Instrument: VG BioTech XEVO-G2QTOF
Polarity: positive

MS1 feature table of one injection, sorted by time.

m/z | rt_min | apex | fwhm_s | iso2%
223.064 | 11.19 | 3.0e2 | 1 | -
378.260 | 11.20 | 5.1e2 | 2 | -
372.100 | 11.20 | 4.8e2 | 1 | -
85.076 | 11.20 | 4.6e2 | 1 | -
284.297 | 11.20 | 3.7e2 | 1 | -
577.097 | 11.20 | 5.4e2 | 2 | -
591.388 | 11.20 | 4.2e2 | 0 | -
196.066 | 11.20 | 3.6e2 | 2 | -
338.343 | 11.20 | 3.1e2 | 2 | -
408.296 | 11.21 | 3.8e2 | 1 | -
547.364 | 11.21 | 3.3e2 | 1 | -
635.425 | 11.21 | 3.1e2 | 1 | -
378.268 | 11.22 | 5.3e2 | 2 | -
308.298 | 11.22 | 3.5e2 | 2 | -
181.122 | 11.22 | 3.2e2 | 1 | -
600.427 | 11.22 | 5.7e2 | 1 | -
631.242 | 11.22 | 4.7e2 | 1 | -
291.270 | 11.22 | 3.5e2 | 1 | -
381.249 | 11.22 | 3.0e2 | 1 | -
378.262 | 11.22 | 3.9e2 | 1 | -
263.142 | 11.22 | 2.9e2 | 2 | -
401.202 | 11.22 | 5.4e2 | 2 | -
287.160 | 11.22 | 3.8e2 | 1 | -
631.220 | 11.23 | 5.5e2 | 1 | -
337.225 | 11.23 | 3.3e2 | 1 | -
235.148 | 11.23 | 3.1e2 | 1 | -
621.260 | 11.23 | 3.7e2 | 1 | -
287.165 | 11.23 | 4.0e2 | 1 | -
171.150 | 11.23 | 3.6e2 | 1 | -
196.064 | 11.24 | 3.2e2 | 1 | -
632.239 | 11.24 | 3.0e2 | 2 | -
362.241 | 11.24 | 4.7e2 | 3 | -
503.333 | 11.24 | 4.1e2 | 1 | -
615.412 | 11.24 | 3.5e2 | 1 | -
222.848 | 11.25 | 3.1e2 | 1 | -
825.547 | 11.25 | 3.1e2 | 1 | -
408.298 | 11.25 | 3.4e2 | 1 | -
375.179 | 11.25 | 4.4e2 | 2 | -
621.278 | 11.26 | 4.1e2 | 1 | -
88.076 | 11.26 | 3.8e2 | 2 | -
282.280 | 11.26 | 5.4e2 | 1 | -
337.220 | 11.26 | 5.0e2 | 2 | -
401.202 | 11.26 | 4.5e2 | 1 | -
781.507 | 11.27 | 3.2e2 | 1 | -
401.189 | 11.28 | 4.6e2 | 1 | -
240.268 | 11.28 | 3.1e2 | 2 | -
615.404 | 11.28 | 4.0e2 | 0 | -
400.201 | 11.29 | 6.7e2 | 1 | -
85.077 | 11.29 | 5.0e2 | 1 | -
600.408 | 11.29 | 4.5e2 | 1 | -
669.303 | 11.30 | 3.1e2 | 1 | -
188.964 | 11.30 | 3.1e2 | 1 | -
181.124 | 11.30 | 3.9e2 | 1 | -
459.305 | 11.30 | 3.1e2 | 1 | -
615.403 | 11.30 | 5.5e2 | 1 | -
479.281 | 11.30 | 5.0e2 | 2 | -
171.150 | 11.30 | 3.5e2 | 2 | -
661.394 | 11.30 | 3.1e2 | 1 | -
599.399 | 11.31 | 7.0e2 | 3 | -
605.414 | 11.31 | 3.3e2 | 1 | -
451.285 | 11.31 | 3.1e2 | 1 | -
400.197 | 11.31 | 8.5e2 | 4 | -
600.409 | 11.31 | 4.8e2 | 1 | -
615.412 | 11.31 | 4.4e2 | 1 | -
600.430 | 11.31 | 3.1e2 | 1 | -
146.979 | 11.31 | 4.4e2 | 0 | -
104.107 | 11.32 | 4.2e2 | 1 | -
381.244 | 11.32 | 3.2e2 | 1 | -
591.390 | 11.32 | 3.0e2 | 1 | -
661.407 | 11.32 | 4.2e2 | 1 | -
222.850 | 11.32 | 3.1e2 | 1 | -
480.428 | 11.32 | 3.6e2 | 2 | -
338.354 | 11.33 | 4.4e2 | 1 | -
429.303 | 11.33 | 3.0e2 | 1 | -
510.359 | 11.33 | 3.6e2 | 3 | -
88.076 | 11.33 | 3.4e2 | 2 | -
422.301 | 11.33 | 6.7e2 | 3 | -
407.306 | 11.33 | 4.7e2 | 1 | -
635.418 | 11.34 | 3.5e2 | 1 | -
339.350 | 11.34 | 3.6e2 | 2 | -
503.332 | 11.34 | 3.4e2 | 1 | -
171.148 | 11.34 | 3.9e2 | 1 | -
101.071 | 11.35 | 4.8e2 | 3 | -
85.077 | 11.35 | 4.5e2 | 2 | -
401.196 | 11.36 | 5.3e2 | 1 | -
621.266 | 11.36 | 3.0e2 | 1 | -
407.309 | 11.36 | 4.0e2 | 1 | -
146.981 | 11.36 | 5.0e2 | 0 | -
362.243 | 11.38 | 3.0e2 | 3 | -
104.108 | 11.39 | 4.1e2 | 1 | -
791.506 | 11.39 | 4.0e2 | 2 | -
279.087 | 11.39 | 3.6e2 | 1 | -
400.199 | 11.39 | 7.1e2 | 1 | -
102.131 | 11.40 | 4.6e2 | 1 | -
615.401 | 11.40 | 4.1e2 | 2 | -
259.168 | 11.40 | 5.2e2 | 3 | -
661.423 | 11.40 | 4.0e2 | 1 | -
407.294 | 11.40 | 5.6e2 | 1 | -
196.065 | 11.40 | 3.8e2 | 1 | -
479.283 | 11.40 | 3.3e2 | 1 | -
381.245 | 11.40 | 3.1e2 | 2 | -
400.196 | 11.41 | 6.4e2 | 3 | -
661.408 | 11.41 | 4.0e2 | 3 | -
662.418 | 11.41 | 3.2e2 | 1 | -
407.309 | 11.41 | 4.3e2 | 1 | -
401.191 | 11.41 | 3.3e2 | 1 | -
791.512 | 11.41 | 4.6e2 | 1 | -
615.409 | 11.41 | 3.6e2 | 2 | -
407.298 | 11.42 | 6.0e2 | 3 | -
171.154 | 11.42 | 3.0e2 | 3 | -
196.062 | 11.42 | 2.9e2 | 1 | -
649.125 | 11.42 | 6.7e2 | 2 | 60
88.076 | 11.42 | 3.0e2 | 1 | -
338.337 | 11.42 | 3.0e2 | 2 | -
649.113 | 11.42 | 3.0e2 | 2 | -
222.850 | 11.42 | 4.1e2 | 3 | -
259.175 | 11.45 | 4.4e2 | 2 | -
400.199 | 11.45 | 8.2e2 | 1 | -
259.167 | 11.46 | 4.0e2 | 1 | -
655.268 | 11.46 | 3.9e2 | 1 | -
655.287 | 11.46 | 3.0e2 | 0 | -
599.426 | 11.46 | 2.9e2 | 2 | -
567.414 | 11.46 | 4.6e2 | 1 | -
361.248 | 11.46 | 3.1e2 | 1 | -
407.300 | 11.47 | 4.7e2 | 1 | -
567.430 | 11.47 | 3.2e2 | 1 | -
104.106 | 11.47 | 3.0e2 | 1 | -
1212.577 | 11.48 | 6.1e2 | 2 | -
274.137 | 11.48 | 4.0e2 | 1 | -
656.274 | 11.48 | 7.4e2 | 2 | -
629.270 | 11.48 | 4.6e2 | 1 | -
1254.532 | 11.48 | 4.4e2 | 1 | -
652.287 | 11.48 | 3.5e2 | 1 | -
671.287 | 11.48 | 3.5e2 | 0 | -
638.267 | 11.48 | 6.2e2 | 2 | -
338.343 | 11.48 | 4.8e2 | 0 | -
639.261 | 11.48 | 3.9e2 | 1 | -
1212.555 | 11.48 | 5.9e2 | 1 | -
146.980 | 11.48 | 5.2e2 | 5 | -
621.273 | 11.48 | 4.9e2 | 1 | -
673.286 | 11.48 | 3.2e2 | 1 | -
640.273 | 11.49 | 5.5e2 | 1 | -
274.139 | 11.49 | 4.8e2 | 2 | -
621.266 | 11.49 | 4.4e2 | 2 | -
599.415 | 11.49 | 4.1e2 | 1 | -
640.296 | 11.49 | 3.9e2 | 2 | -
637.269 | 11.49 | 4.5e2 | 1 | -
1216.566 | 11.49 | 5.6e2 | 1 | -
338.337 | 11.49 | 3.6e2 | 1 | -
651.285 | 11.49 | 6.8e2 | 1 | -
85.077 | 11.50 | 5.7e2 | 2 | -
648.249 | 11.50 | 5.3e2 | 3 | -
311.321 | 11.50 | 4.1e2 | 0 | -
407.303 | 11.50 | 4.0e2 | 1 | -
1254.562 | 11.50 | 3.1e2 | 1 | -
629.278 | 11.50 | 4.5e2 | 2 | -
1253.555 | 11.51 | 4.7e2 | 1 | -
610.293 | 11.51 | 6.5e2 | 1 | -
293.280 | 11.51 | 4.1e2 | 1 | -
171.151 | 11.51 | 3.5e2 | 1 | -
656.279 | 11.51 | 3.6e2 | 1 | -
146.983 | 11.51 | 3.0e2 | 2 | -
285.298 | 11.51 | 5.2e2 | 1 | -
293.291 | 11.52 | 6.0e2 | 1 | -
338.339 | 11.52 | 3.7e2 | 4 | -
407.306 | 11.52 | 3.5e2 | 2 | -
294.284 | 11.52 | 3.0e2 | 1 | -
361.236 | 11.52 | 7.6e2 | 0 | -
259.171 | 11.53 | 5.9e2 | 1 | -
275.276 | 11.53 | 4.4e2 | 1 | -
319.303 | 11.53 | 4.1e2 | 0 | -
407.294 | 11.55 | 5.7e2 | 2 | -
284.295 | 11.57 | 5.8e2 | 1 | -
170.094 | 11.57 | 3.1e2 | 1 | -
279.086 | 11.58 | 8.3e2 | 1 | -
400.193 | 11.58 | 7.5e2 | 1 | -
310.311 | 11.58 | 3.5e2 | 0 | -
547.356 | 11.58 | 2.9e2 | 1 | -
139.914 | 11.58 | 3.0e2 | 3 | -
608.290 | 11.59 | 7.9e2 | 1 | -
146.981 | 11.59 | 5.2e2 | 2 | -
101.072 | 11.59 | 3.8e2 | 2 | -
407.299 | 11.59 | 5.5e2 | 3 | -
85.078 | 11.60 | 4.2e2 | 3 | -
259.168 | 11.61 | 6.0e2 | 4 | -
608.301 | 11.61 | 5.3e2 | 1 | -
149.026 | 11.61 | 4.4e2 | 1 | -
236.961 | 11.61 | 3.0e2 | 1 | -
401.193 | 11.62 | 5.6e2 | 1 | -
284.294 | 11.62 | 2.9e2 | 1 | -
400.196 | 11.62 | 8.1e2 | 3 | -
88.076 | 11.63 | 3.1e2 | 1 | -
167.035 | 11.63 | 4.2e2 | 2 | -
407.294 | 11.63 | 4.6e2 | 1 | -
436.347 | 11.63 | 3.8e2 | 1 | -
149.024 | 11.63 | 7.2e2 | 2 | -
185.099 | 11.63 | 2.9e2 | 1 | -
196.063 | 11.63 | 3.4e2 | 4 | -
941.630 | 11.64 | 6.1e2 | 1 | -
985.645 | 11.64 | 3.7e2 | 1 | -
